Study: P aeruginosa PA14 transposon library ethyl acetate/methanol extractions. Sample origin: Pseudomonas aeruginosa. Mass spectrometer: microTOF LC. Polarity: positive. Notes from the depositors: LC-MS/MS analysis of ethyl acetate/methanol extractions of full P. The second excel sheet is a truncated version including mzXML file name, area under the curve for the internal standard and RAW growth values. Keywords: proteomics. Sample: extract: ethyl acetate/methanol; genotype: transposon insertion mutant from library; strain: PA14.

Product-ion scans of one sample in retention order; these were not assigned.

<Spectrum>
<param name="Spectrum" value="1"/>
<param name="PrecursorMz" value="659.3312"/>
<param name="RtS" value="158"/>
<mass>70.0646 120.0795 141.1013 169.0961 170.0970 183.1088 199.1073 200.1103 217.1329 227.1046 228.1066 229.1161 230.1242 245.1242 247.1310 298.1528 316.1676 317.1749 326.1742 344.1817 345.1872 346.1818 413.2165 491.2518 492.2536 542.2599 588.3052 659.3404</mass>
<y>3 6 12 27 2 3 18 2 10 28 6 10 2 8 4 5 13 2 4 100 12 4 3 8 3 3 3 9</y>
</Spectrum>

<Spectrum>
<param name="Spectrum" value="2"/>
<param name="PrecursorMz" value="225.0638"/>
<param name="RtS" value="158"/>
<mass>105.0355 131.0413 146.0639 151.0397 152.0493 153.0468 154.1696 170.0651 172.0562 175.0540 177.1517 179.0610 180.0675 181.0798 198.0759 207.0547 223.0802 225.0677</mass>
<y>4 2 3 3 11 11 3 3 3 3 3 100 21 4 5 57 4 7</y>
</Spectrum>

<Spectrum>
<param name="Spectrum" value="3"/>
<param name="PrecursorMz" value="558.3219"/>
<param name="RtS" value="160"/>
<mass>70.0632 126.0536 166.0838 167.1151 171.1486 195.1119 199.1448 213.1235 217.1319 229.1541 263.1405 264.1420 265.1432 327.2072 360.1935 361.1957 362.2034</mass>
<y>4 1 2 3 7 6 7 1 1 1 100 17 2 1 98 21 1</y>
</Spectrum>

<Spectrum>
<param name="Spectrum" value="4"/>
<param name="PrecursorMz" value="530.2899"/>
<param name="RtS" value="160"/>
<mass>70.0609 120.0824 127.0861 128.0835 155.0809 183.1460 212.1405 217.1327 228.1086 229.1550 230.1582 231.1646 240.1658 245.1282 256.1436 274.1520 284.1364 286.1779 287.1758 302.1519 327.2055 337.2199 351.1494 383.2244 384.2314 393.2088 407.8311 530.2951</mass>
<y>3 6 21 2 46 3 3 13 2 100 19 3 3 6 3 3 8 14 3 9 2 7 3 22 3 4 3 5</y>
</Spectrum>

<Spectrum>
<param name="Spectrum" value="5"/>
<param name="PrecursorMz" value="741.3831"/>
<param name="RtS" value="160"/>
<mass>70.0612 71.0786 136.0722 155.0847 183.1460 211.1393 218.1288 229.1472 230.1129 240.1675 245.1259 252.1341 285.1854 303.1496 337.2242 352.1176 365.2195 371.2236 415.2273 438.6956 445.3424 484.2892 485.3009 497.2806 512.2843 513.2874 594.3250 741.3922</mass>
<y>8 7 7 26 28 12 9 7 100 11 11 9 8 11 42 7 16 10 7 8 8 20 10 7 46 12 14 34</y>
</Spectrum>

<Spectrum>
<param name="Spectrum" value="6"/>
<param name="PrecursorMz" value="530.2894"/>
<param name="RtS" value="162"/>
<mass>70.0620 86.0974 116.0770 120.0802 121.0811 127.0860 155.0791 156.0822 183.1508 199.1188 217.1307 229.1544 230.1573 245.1257 246.1262 252.1338 256.1447 270.1354 275.1523 284.1369 285.1378 286.1748 302.1496 365.2238 383.2267 384.2256 393.2095 484.2936</mass>
<y>6 2 2 12 3 22 35 7 7 2 8 100 11 7 3 3 2 3 3 7 2 19 3 3 13 4 3 2</y>
</Spectrum>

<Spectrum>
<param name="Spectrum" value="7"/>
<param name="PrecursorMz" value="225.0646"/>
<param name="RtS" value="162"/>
<mass>116.9714 120.0427 130.0435 152.0479 153.0595 170.0664 172.0510 177.0922 178.0483 179.0600 180.0635 181.0743 197.0702 198.0709 206.0660 207.0563 208.0588 225.0673</mass>
<y>3 3 2 11 3 4 1 2 3 100 20 3 6 4 2 23 6 7</y>
</Spectrum>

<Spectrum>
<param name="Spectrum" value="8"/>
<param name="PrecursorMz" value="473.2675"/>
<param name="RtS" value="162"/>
<mass>70.0684 71.0678 121.0811 133.0775 148.0736 176.1181 183.1462 190.0883 195.1127 199.1129 215.1266 217.1347 218.1382 223.0515 228.1351 229.1543 230.1555 231.1682 243.1229 245.1249 246.0623 247.0475 263.1428 293.1801 311.1837 347.1356 417.2558 450.6713</mass>
<y>5 5 4 5 4 4 7 4 4 7 3 32 3 4 4 100 16 4 4 20 5 17 6 3 4 3 3 5</y>
</Spectrum>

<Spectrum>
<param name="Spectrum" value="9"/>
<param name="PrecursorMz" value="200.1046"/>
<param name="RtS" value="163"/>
<mass>89.0319 116.0495 118.0701 122.9469 130.0653 131.0485 133.0407 154.0746 157.0878 158.0502 159.0690 160.0772 162.0556 168.0853 170.0519 172.0750 173.0887 174.9611 175.9659 176.0673 183.0710 184.0751 185.0803 186.0896 194.0724 200.1066</mass>
<y>6 4 5 4 17 7 5 5 4 8 30 6 6 12 3 32 5 5 5 6 5 86 22 6 4 100</y>
</Spectrum>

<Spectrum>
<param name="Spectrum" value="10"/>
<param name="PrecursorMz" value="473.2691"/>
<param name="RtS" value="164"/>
<mass>70.0627 110.0588 119.0486 129.1002 130.0724 132.0939 165.0963 174.1273 183.1522 205.1115 215.1417 217.1319 218.1351 226.1243 229.1530 230.1593 231.1546 245.1301 247.0460 272.0209 278.1100 285.1915 298.0458 349.7172 358.2075 376.2198 393.2502 396.6832</mass>
<y>9 2 2 2 3 2 2 2 6 3 3 56 6 3 100 12 2 9 4 3 2 2 2 3 3 8 2 2</y>
</Spectrum>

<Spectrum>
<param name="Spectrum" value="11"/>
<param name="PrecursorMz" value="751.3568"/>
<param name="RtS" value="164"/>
<mass>70.0612 120.0801 166.0845 169.1367 197.1243 211.1438 233.1311 234.1313 244.1634 247.1245 261.1288 263.1396 264.1463 326.1736 327.1706 328.1598 360.1790 374.1622 376.2351 378.1167 461.2264 481.1838 489.2333 490.2326 500.7582 530.3035 588.3052 589.3111</mass>
<y>12 17 21 10 26 8 42 9 13 8 27 100 16 48 9 12 12 19 9 9 16 9 63 12 9 9 15 11</y>
</Spectrum>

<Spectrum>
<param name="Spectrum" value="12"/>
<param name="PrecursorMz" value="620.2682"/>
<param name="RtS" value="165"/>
<mass>120.0823 153.0737 181.0689 182.0748 183.1486 185.0910 211.1454 213.1242 217.1341 218.1286 229.0556 229.1620 230.1553 231.1099 233.0869 235.1451 245.1307 256.1230 259.1058 263.1377 294.1604 324.2372 341.1715 358.1512 360.1899 389.1277 461.2875 470.2289</mass>
<y>10 16 21 10 24 29 19 12 100 9 10 18 10 11 31 12 39 13 13 22 22 10 27 14 32 10 15 11</y>
</Spectrum>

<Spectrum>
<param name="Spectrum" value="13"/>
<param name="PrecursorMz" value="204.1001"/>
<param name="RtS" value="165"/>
<mass>92.0583 116.9714 130.0623 131.0592 133.0554 134.9516 144.0677 147.0669 158.0719 159.0669 160.0707 161.0752 172.0727 179.0597 185.0726 202.1207</mass>
<y>7 8 6 10 7 11 8 11 5 85 29 10 6 10 6 100</y>
</Spectrum>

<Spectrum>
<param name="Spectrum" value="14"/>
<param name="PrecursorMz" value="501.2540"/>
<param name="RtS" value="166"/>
<mass>70.0631 120.0834 133.0652 136.0747 155.0795 183.1469 184.0712 188.1084 204.1344 211.1425 213.0901 217.1330 230.1131 232.1216 233.1290 234.1254 240.1751 245.1272 252.1327 269.1664 290.1621 301.1955 302.1544 318.1444 337.2271 365.2153 399.1968 408.1901</mass>
<y>20 7 7 19 31 36 7 8 7 10 24 21 100 10 30 7 8 25 14 9 6 11 13 7 33 19 7 11</y>
</Spectrum>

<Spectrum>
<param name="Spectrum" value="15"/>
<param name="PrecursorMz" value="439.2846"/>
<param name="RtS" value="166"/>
<mass>70.0633 86.0915 98.0585 127.0803 136.0816 178.0945 183.1496 185.1554 187.1121 195.1081 197.0946 211.1453 212.1453 217.1382 226.1369 229.1556 230.1543 233.1604 258.1469 260.0724 261.0018 326.2092 327.2109 328.1977 349.1216 371.2078 382.1310 394.1990</mass>
<y>5 19 11 6 5 5 27 5 5 6 5 23 5 8 5 100 11 5 5 8 7 100 15 5 6 5 5 5</y>
</Spectrum>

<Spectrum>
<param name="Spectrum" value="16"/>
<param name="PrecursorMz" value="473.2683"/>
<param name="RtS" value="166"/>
<mass>70.0612 112.1145 116.0769 178.0350 183.1491 184.1334 199.1219 208.0984 217.1349 229.1531 230.1553 235.8923 245.1247 246.0736 247.0464 248.0620 252.1703 254.1276 263.1378 300.1294 303.1738 310.0898 310.1546 346.1742 369.1597 394.1863 419.7072 454.1556</mass>
<y>9 5 7 6 19 6 5 6 26 100 13 6 12 5 11 5 8 5 5 5 6 5 5 5 7 6 6 5</y>
</Spectrum>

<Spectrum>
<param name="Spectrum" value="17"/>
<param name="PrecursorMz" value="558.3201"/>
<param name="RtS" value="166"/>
<mass>70.0665 72.0816 96.0764 129.1002 136.0721 155.0731 166.0889 167.0880 171.1425 172.1564 195.1127 196.1112 201.1237 214.1275 217.1226 229.1517 263.1403 264.1434 271.0652 282.1748 307.1266 337.0324 344.1768 360.1929 361.1953 376.1487 432.2177 458.1581</mass>
<y>18 8 8 8 16 8 8 9 12 9 12 8 9 8 7 7 77 20 8 9 10 8 8 100 34 9 8 8</y>
</Spectrum>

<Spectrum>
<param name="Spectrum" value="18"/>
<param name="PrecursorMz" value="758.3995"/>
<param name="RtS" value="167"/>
<mass>120.0780 155.0810 169.0939 171.1104 199.1080 207.1524 217.1344 218.1316 227.1018 228.1044 245.1296 246.1336 247.1260 268.1666 269.1795 273.1546 326.1769 342.1891 344.1810 345.1863 391.1171 415.2366 461.1508 471.2187 491.2398 571.7473 588.3028 589.3078</mass>
<y>5 4 7 5 18 3 24 6 29 4 20 5 9 10 6 4 6 3 100 15 3 4 4 4 8 4 24 13</y>
</Spectrum>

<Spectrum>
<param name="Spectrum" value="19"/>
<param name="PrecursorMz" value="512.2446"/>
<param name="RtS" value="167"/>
<mass>70.0631 71.0678 119.0417 136.0759 137.0703 155.0957 174.0853 205.1299 213.0800 217.1374 229.1440 230.1108 231.1197 233.1240 234.1372 239.1143 245.1276 261.1213 262.1427 273.1365 337.2192 358.6663 359.1947 430.2424 439.2066 468.2547 502.2479 506.2778</mass>
<y>24 18 16 100 26 25 23 18 16 77 17 71 16 43 38 16 37 44 21 19 81 18 22 27 24 16 18 18</y>
</Spectrum>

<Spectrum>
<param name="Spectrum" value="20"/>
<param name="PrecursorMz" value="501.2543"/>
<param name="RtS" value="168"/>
<mass>70.0627 119.0417 120.0848 133.0580 136.0760 155.0816 183.1515 204.1393 213.0858 217.1337 224.1356 229.1007 230.1105 233.1331 240.1674 245.1285 252.1311 261.1264 268.1747 269.1570 301.1905 329.1891 337.2239 338.2310 365.2219 399.2049 408.1917 476.2460</mass>
<y>7 7 8 9 21 38 10 8 36 23 5 13 100 15 8 10 24 16 9 6 10 7 26 9 10 6 7 8</y>
</Spectrum>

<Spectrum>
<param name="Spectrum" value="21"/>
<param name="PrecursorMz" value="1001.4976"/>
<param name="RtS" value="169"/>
<mass>155.0840 183.1512 217.1344 229.1527 230.1155 233.1283 245.1278 252.1356 261.1242 302.1441 329.1904 337.2242 338.2213 365.2163 366.2224 390.1873 399.1972 476.2574 505.2332 512.2773 528.2936 577.3041 594.3242 595.3233 609.3323 744.3881 772.4083 1001.5069</mass>
<y>18 15 12 22 51 25 25 24 19 15 12 91 12 100 15 21 11 13 25 23 12 14 53 13 15 14 17 41</y>
</Spectrum>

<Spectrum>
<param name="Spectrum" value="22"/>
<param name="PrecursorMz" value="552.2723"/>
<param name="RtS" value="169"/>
<mass>132.0940 183.1497 194.0990 195.0727 198.0799 211.1432 220.0913 229.1538 230.1539 244.1317 251.1313 296.1377 315.1601 320.0616 324.1226 324.2221 326.2030 342.1459 344.1374 365.2089 375.1728 382.1640 382.6919 400.1950 409.7124 439.1961 440.2049 552.2793</mass>
<y>11 36 11 15 11 20 9 100 19 11 8 27 9 10 28 12 10 37 9 9 9 12 9 9 9 81 12 87</y>
</Spectrum>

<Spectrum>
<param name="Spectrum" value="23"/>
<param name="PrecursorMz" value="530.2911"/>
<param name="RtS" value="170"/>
<mass>70.0618 120.0791 127.0852 128.0901 132.1027 153.0871 155.0800 156.0848 183.1479 217.1321 229.1544 230.1577 231.1593 245.1233 252.1316 256.1403 274.1552 284.1386 302.1538 371.2088 376.2309 399.1948 400.2169</mass>
<y>6 6 19 2 2 1 36 3 3 4 100 10 2 2 1 1 1 6 2 3 1 2 1</y>
</Spectrum>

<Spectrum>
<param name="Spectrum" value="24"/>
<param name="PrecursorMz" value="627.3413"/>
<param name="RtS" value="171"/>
<mass>120.0778 127.0828 147.0901 155.0839 175.0791 217.1381 227.1733 229.1566 231.0906 240.1749 244.1277 245.1285 252.1384 261.1292 286.1829 287.1649 302.1453 326.1902 328.1746 337.2140 365.2118 383.2294 384.2382 405.6840 485.3035 498.1089 624.2521 627.3387</mass>
<y>14 16 8 20 8 29 8 100 9 8 10 19 11 9 29 11 17 8 8 9 8 77 14 13 11 9 12 19</y>
</Spectrum>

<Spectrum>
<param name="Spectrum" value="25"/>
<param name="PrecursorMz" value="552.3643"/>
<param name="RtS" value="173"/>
<mass>70.0636 112.1145 116.0700 127.0802 183.1511 185.0946 195.0770 211.1461 217.1292 229.1553 230.1310 244.1276 252.1296 261.1150 268.1346 272.1332 324.2237 326.2028 329.1682 337.2226 339.2358 359.2095 366.6898 376.2721 480.6945 506.3938 533.7190 539.7144</mass>
<y>12 9 7 9 14 8 9 44 10 100 8 7 7 8 9 8 25 7 10 11 10 9 9 12 11 9 9 9</y>
</Spectrum>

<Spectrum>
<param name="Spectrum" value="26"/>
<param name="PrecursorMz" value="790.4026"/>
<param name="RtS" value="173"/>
<mass>120.0801 155.0809 156.0827 183.1227 195.0770 203.0627 213.1212 217.1298 227.0964 229.1564 233.1294 234.1333 245.1299 246.1335 261.1256 284.0838 286.1795 287.1694 314.1930 337.2227 383.2338 384.2346 437.1877 512.2774 530.2974 563.2798 627.3521 790.4114</mass>
<y>19 14 10 9 11 9 9 17 9 77 30 12 15 9 19 9 25 12 9 17 100 11 10 9 29 9 9 40</y>
</Spectrum>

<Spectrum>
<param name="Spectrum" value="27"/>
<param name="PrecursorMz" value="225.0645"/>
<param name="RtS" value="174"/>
<mass>120.9550 121.0812 125.0336 129.0424 146.0562 152.0493 153.0481 154.0430 159.0673 169.0014 170.0598 171.0508 178.0322 179.0617 179.1479 180.0648 181.0764 182.0799 195.0772 196.0876 197.0657 198.0753 199.0953 207.0548 208.0570 209.0652 212.0712 225.0680</mass>
<y>2 2 2 8 2 7 2 2 3 2 9 5 2 100 2 17 5 2 2 2 8 4 2 44 7 2 1 17</y>
</Spectrum>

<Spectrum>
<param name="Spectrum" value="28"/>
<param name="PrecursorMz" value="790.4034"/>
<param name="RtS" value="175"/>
<mass>120.0804 136.0729 155.0785 183.1505 217.1329 229.1553 230.1586 233.1296 245.1281 252.1337 261.1224 262.1359 268.1662 270.1529 286.1769 287.1779 337.2156 365.2266 383.2295 384.2336 390.1804 408.1952 409.1858 505.2418 530.2982 562.2603 627.3568 790.4138</mass>
<y>10 8 16 6 14 79 4 22 5 5 11 4 5 5 31 11 4 6 100 18 7 12 7 4 11 14 5 17</y>
</Spectrum>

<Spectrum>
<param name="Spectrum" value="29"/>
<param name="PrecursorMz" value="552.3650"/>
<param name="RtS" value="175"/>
<mass>70.0612 86.0943 155.0845 156.0749 157.0958 172.1063 183.1496 184.1508 211.1464 212.1494 217.1227 229.1533 244.1324 247.1048 250.1400 278.2272 282.0894 306.2115 323.1825 325.2139 326.2492 342.2389 374.1612 383.2285 392.1770 421.2498 439.2846 496.7018</mass>
<y>13 15 8 7 8 8 38 10 100 8 10 84 8 14 8 6 6 6 7 6 7 13 8 7 6 7 7 8</y>
</Spectrum>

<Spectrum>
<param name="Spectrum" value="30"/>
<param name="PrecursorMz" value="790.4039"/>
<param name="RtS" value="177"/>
<mass>70.0598 120.0805 136.0742 155.0799 217.1360 229.1555 230.1519 233.1263 234.1286 245.1311 261.1226 262.1254 286.1786 287.1806 302.1466 337.2253 365.2203 383.2296 384.2321 385.2315 408.1922 409.1971 505.2508 530.2985 531.2891 562.2608 563.2653 627.3536</mass>
<y>3 8 7 12 9 57 5 11 3 7 26 3 19 4 4 3 4 100 23 5 10 3 8 13 4 6 4 4</y>
</Spectrum>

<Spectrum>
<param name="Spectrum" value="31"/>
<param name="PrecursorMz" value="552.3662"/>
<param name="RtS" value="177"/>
<mass>70.0644 86.0920 98.0546 155.1525 183.1492 184.1489 185.1596 199.1850 211.1434 212.1481 229.1554 230.1576 231.1643 251.1290 277.1014 286.0428 306.2202 308.2001 309.1408 324.2345 325.2283 337.2256 342.2385 417.1649 421.2799 439.2914 440.2954 459.2914</mass>
<y>5 3 2 2 25 6 1 1 47 5 100 8 2 1 1 1 3 2 1 10 2 1 4 1 2 2 1 2</y>
</Spectrum>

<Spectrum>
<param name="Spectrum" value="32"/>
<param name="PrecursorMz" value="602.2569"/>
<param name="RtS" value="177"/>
<mass>70.0612 116.0723 120.0803 136.0797 160.0415 165.1047 167.0838 187.1035 199.0680 213.0842 215.0838 216.0814 217.1336 218.1295 229.1459 231.1424 245.1264 246.1311 259.1004 263.1300 264.1419 265.1270 340.1241 341.1337 360.1971 390.1599 414.1111 446.2081</mass>
<y>6 16 19 7 7 8 7 7 12 10 7 6 100 12 8 6 38 7 7 16 11 8 12 9 11 6 6 6</y>
</Spectrum>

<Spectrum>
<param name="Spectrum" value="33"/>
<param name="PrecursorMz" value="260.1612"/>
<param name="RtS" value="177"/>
<mass>86.0975 120.0835 133.0555 146.0449 147.0671 159.0673 160.0657 162.0557 175.0684 183.0625 186.0934 188.0725 189.0756 200.0799 202.1013 234.9341 238.1102 240.0419 242.1525 258.1471 260.1649</mass>
<y>7 5 5 6 17 5 14 9 28 6 6 11 4 7 6 8 5 5 11 10 100</y>
</Spectrum>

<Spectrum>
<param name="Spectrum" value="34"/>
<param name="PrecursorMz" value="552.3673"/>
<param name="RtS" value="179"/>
<mass>70.0629 86.0956 98.0583 126.0507 130.0726 155.1547 165.1350 178.0266 183.1479 184.1545 194.1462 211.1438 212.1472 229.0659 229.1547 230.1571 255.1674 278.2125 279.1636 296.2409 306.2147 324.2287 326.2146 342.2404 387.1816 421.2855 513.2883 552.3748</mass>
<y>5 9 2 1 1 2 2 1 42 2 2 45 6 1 100 12 3 1 1 2 5 7 2 5 1 4 2 3</y>
</Spectrum>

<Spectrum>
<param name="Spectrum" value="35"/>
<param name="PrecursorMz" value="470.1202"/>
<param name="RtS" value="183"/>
<mass>154.1616 165.0718 180.1077 181.0928 202.1102 208.2272 214.0808 216.1375 237.0293 239.2030 244.1676 245.1247 246.0645 247.0545 248.0632 252.0589 253.0821 261.0739 286.1396 287.0893 290.1430 297.2322 299.1364 322.1462 356.1718 370.0788 406.1591 453.2188</mass>
<y>5 6 4 4 4 4 5 4 4 5 18 5 100 24 5 6 5 4 4 4 5 6 7 6 4 4 7 4</y>
</Spectrum>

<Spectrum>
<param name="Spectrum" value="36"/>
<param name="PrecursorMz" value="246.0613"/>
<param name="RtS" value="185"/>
<mass>149.0369 159.0656 160.0791 172.0781 173.0799 174.0853 179.9452 187.0597 189.0790 198.0978 228.1351 244.1688</mass>
<y>10 34 8 19 16 6 11 7 10 6 7 100</y>
</Spectrum>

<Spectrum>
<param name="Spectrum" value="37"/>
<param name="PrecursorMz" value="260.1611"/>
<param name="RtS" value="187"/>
<mass>105.0484 130.0579 146.0550 147.0671 148.0657 154.0586 159.0647 170.0635 172.0787 175.0601 176.0605 185.0859 186.0845 187.0596 188.0711 189.0728 199.1217 207.0514 235.9215 242.1596 258.1525 260.1644</mass>
<y>5 4 3 17 5 4 18 2 6 23 9 3 2 3 12 2 2 2 3 6 9 100</y>
</Spectrum>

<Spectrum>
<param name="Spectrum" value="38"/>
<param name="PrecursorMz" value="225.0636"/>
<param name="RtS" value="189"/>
<mass>86.9868 120.0426 125.0363 127.0515 128.0522 129.0422 130.0382 131.9694 144.0447 152.0514 153.0508 154.0700 159.0630 170.0607 171.0627 172.0643 178.0323 179.0598 180.0636 181.0656 184.0728 197.0699 198.0798 207.0543 208.0562 217.0943 223.1847 225.0657</mass>
<y>2 3 2 2 2 3 4 2 2 9 4 2 2 12 6 1 2 100 24 4 4 10 2 61 6 2 2 15</y>
</Spectrum>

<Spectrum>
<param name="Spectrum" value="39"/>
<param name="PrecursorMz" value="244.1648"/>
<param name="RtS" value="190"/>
<mass>130.0797 144.0447 155.9792 158.0558 159.0670 162.0799 172.0727 173.0859 207.0606 215.0424 231.9634 242.1646</mass>
<y>19 16 15 16 100 17 100 27 18 13 20 15</y>
</Spectrum>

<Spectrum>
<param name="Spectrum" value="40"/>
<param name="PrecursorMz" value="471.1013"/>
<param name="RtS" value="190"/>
<mass>125.0905 141.1448 162.0961 175.9658 203.0990 233.1493 242.0803 244.1719 247.0470 248.0473 256.0414 259.1104 265.0505 282.1319 306.9813 310.9025 315.1767 318.1826 339.1654 341.1757 366.1408 413.1773 413.6698 465.2249</mass>
<y>7 7 8 9 8 9 10 8 100 17 6 7 5 9 7 9 7 7 7 8 16 6 13 6</y>
</Spectrum>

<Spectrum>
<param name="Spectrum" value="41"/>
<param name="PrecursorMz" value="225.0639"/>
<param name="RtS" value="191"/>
<mass>102.0261 105.0484 120.0462 126.0405 128.0470 129.0422 130.0377 146.0638 147.0669 148.9435 152.0468 153.0441 159.0678 166.9607 170.0567 171.0607 172.0560 173.0859 178.0354 179.0599 180.0626 181.0555 182.0719 193.0525 197.0723 198.0708 207.0555 208.0536</mass>
<y>2 2 2 2 5 1 6 1 2 1 16 4 1 1 7 4 1 1 2 100 18 2 2 2 11 3 42 4</y>
</Spectrum>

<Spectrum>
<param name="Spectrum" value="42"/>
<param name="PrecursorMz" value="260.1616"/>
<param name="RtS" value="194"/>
<mass>132.0353 146.0623 147.0669 152.9477 156.0827 158.0638 159.0723 160.0736 161.0752 162.0515 172.0745 174.0600 175.0628 176.0672 186.0574 187.0858 188.0666 189.0701 198.9240 201.0874 219.0239 234.9631 237.0390 237.9329 254.9614 255.9496 258.1437 260.1641</mass>
<y>4 9 18 3 2 10 10 8 4 4 7 3 39 2 10 4 20 3 3 2 3 3 3 3 3 4 3 100</y>
</Spectrum>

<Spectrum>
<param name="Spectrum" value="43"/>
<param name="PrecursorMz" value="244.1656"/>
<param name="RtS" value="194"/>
<mass>110.0655 120.0801 122.0509 130.0652 131.0703 155.0650 158.0558 159.0683 160.0708 162.0555 168.0909 172.0772 173.0759 175.0645 184.0641 185.0773 211.0882 227.0483 241.0302 242.1398 244.1686</mass>
<y>9 5 10 6 10 6 7 35 12 11 7 18 6 8 9 13 7 6 9 5 100</y>
</Spectrum>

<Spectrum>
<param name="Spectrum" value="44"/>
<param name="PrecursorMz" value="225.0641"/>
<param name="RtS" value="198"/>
<mass>128.0520 129.0415 152.0495 153.0458 159.0684 170.0580 171.0529 172.0744 178.0530 179.0602 180.0618 183.0621 184.0857 197.0718 207.0546 208.0600 225.0662</mass>
<y>1 3 11 3 2 3 5 1 1 100 18 1 2 7 39 8 10</y>
</Spectrum>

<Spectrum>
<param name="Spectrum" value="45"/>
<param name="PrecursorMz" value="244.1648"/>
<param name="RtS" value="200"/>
<mass>76.0194 135.0553 141.9637 143.0671 144.0446 158.0545 159.0690 160.0655 172.0775 173.0801 175.0621 176.0671 180.0733 183.0708 184.0833 187.0857 212.1080 242.1557</mass>
<y>18 23 18 12 17 40 100 11 26 14 33 14 19 17 17 11 10 24</y>
</Spectrum>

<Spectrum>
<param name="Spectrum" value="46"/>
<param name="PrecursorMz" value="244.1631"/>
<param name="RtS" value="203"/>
<mass>139.0551 147.0670 156.0749 158.0596 159.0687 160.0786 163.1041 172.0721 173.0749 174.0938 175.0624 180.0907 184.0710 185.0861 186.0536 197.0765 200.1036 212.0990 216.0908 219.0268 237.0271 242.1557</mass>
<y>3 5 6 14 100 5 4 11 6 7 6 3 11 4 8 9 4 5 5 3 7 3</y>
</Spectrum>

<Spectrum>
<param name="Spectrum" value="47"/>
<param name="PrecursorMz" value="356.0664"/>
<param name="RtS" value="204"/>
<mass>145.0487 153.0398 157.0798 179.0598 180.0609 181.0842 182.0806 207.0556 208.0633 209.0650 219.0244 220.0294 225.0642 226.0658 231.1197 237.0346 242.0903 244.0373 253.0473 255.0463 256.0421 262.0503 273.0540 274.0788 275.0466 281.0186 309.0173 317.0468</mass>
<y>6 6 6 58 14 9 8 100 12 9 55 9 47 13 6 27 6 6 14 38 6 11 73 7 6 6 7 9</y>
</Spectrum>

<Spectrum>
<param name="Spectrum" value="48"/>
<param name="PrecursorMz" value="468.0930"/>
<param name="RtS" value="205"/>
<mass>159.0270 179.0580 186.9116 195.1216 207.0574 219.0175 225.0623 237.0378 244.0381 244.1658 245.1790 247.0483 253.0452 255.0478 256.0517 262.0488 265.0551 273.0532 274.0614 289.1233 291.0897 295.2137 317.0451 318.0463 318.2055 329.3997 337.2500 447.2543</mass>
<y>4 3 2 4 10 5 14 2 5 8 2 100 24 5 4 5 4 11 5 3 3 3 4 4 2 3 3 2</y>
</Spectrum>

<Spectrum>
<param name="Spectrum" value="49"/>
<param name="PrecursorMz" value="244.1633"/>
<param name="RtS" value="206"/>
<mass>83.0842 105.0287 130.0651 131.0629 132.0792 140.0714 154.0743 156.0826 159.0686 160.0669 165.0716 168.0825 170.0551 172.0766 173.0737 176.0755 184.0724 185.0798 186.0574 187.0944 196.0752 198.0911 212.1079 219.0237 224.9974 226.1271 242.1493 244.1670</mass>
<y>4 4 3 4 5 3 4 5 59 10 5 7 5 17 4 4 20 12 12 3 5 4 6 3 4 4 3 100</y>
</Spectrum>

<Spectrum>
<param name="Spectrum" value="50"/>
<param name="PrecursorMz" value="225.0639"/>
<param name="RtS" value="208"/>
<mass>102.0389 110.0720 120.0451 125.0352 131.9692 149.0367 152.0502 153.0486 168.0659 170.0597 171.0501 174.9861 177.0410 179.0602 180.0637 181.0694 183.0707 184.0742 185.0899 195.0589 197.0716 207.0555 208.0586 209.0613 211.0879 225.0652</mass>
<y>1 1 3 2 2 2 8 5 2 5 6 3 2 100 28 6 1 2 1 1 11 50 6 1 2 14</y>
</Spectrum>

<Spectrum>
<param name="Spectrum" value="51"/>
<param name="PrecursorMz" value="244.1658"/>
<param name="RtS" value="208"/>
<mass>78.0444 128.0736 139.0548 145.0791 158.0621 159.0679 160.0684 161.0750 168.1155 172.0748 174.0838 180.1715 184.0781 185.0944 186.0864 201.1143 242.1520 244.1694</mass>
<y>2 2 2 2 8 46 9 2 2 21 3 2 7 4 4 3 6 100</y>
</Spectrum>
